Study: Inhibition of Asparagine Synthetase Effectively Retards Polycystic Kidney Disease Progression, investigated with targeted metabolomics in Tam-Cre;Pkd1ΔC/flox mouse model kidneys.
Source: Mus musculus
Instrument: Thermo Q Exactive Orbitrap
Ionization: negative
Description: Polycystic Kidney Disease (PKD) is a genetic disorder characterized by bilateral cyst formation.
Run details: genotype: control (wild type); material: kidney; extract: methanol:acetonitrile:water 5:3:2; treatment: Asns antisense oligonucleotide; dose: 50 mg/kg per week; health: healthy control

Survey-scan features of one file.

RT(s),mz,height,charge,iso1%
129,375.307,2.7e5,-,-
129,169.123,1.7e5,-,-
129,222.077,1.3e5,-,-
129,313.202,1.0e5,-,-
129,641.295,9.2e4,-,-
129,561.438,7.2e4,-,-
130,117.929,9.2e5,-,-
130,78.919,5.8e5,-,-
130,776.499,5.5e5,-,-
130,241.181,5.2e5,1,19
130,367.161,3.2e5,-,-
130,267.114,1.4e5,-,-
130,501.220,1.0e5,-,-
130,160.038,9.2e4,-,-
130,237.150,8.9e4,-,-
130,119.035,8.9e4,-,-
130,418.271,8.8e4,-,-
130,443.265,8.1e4,-,-
130,578.346,8.0e4,-,-
130,355.249,7.6e4,-,-
130,760.513,7.2e4,-,-
130,299.165,2.7e5,-,-
130,368.219,2.0e5,-,-
130,839.487,2.0e5,-,-
130,387.239,1.2e5,-,-
130,571.328,1.1e5,-,-
130,329.233,9.5e4,-,-
130,522.390,9.0e4,-,-
130,319.231,8.4e4,-,-
130,355.176,8.3e4,-,-
130,369.192,7.8e4,-,-
130,327.181,3.4e5,1,26
130,419.283,1.8e5,-,-
130,565.396,8.7e4,-,-
130,106.041,7.4e5,-,-
130,83.025,5.3e5,-,-
130,736.519,5.0e5,1,45
130,321.063,1.9e5,-,-
130,435.278,1.5e5,-,-
130,631.516,1.2e5,-,-
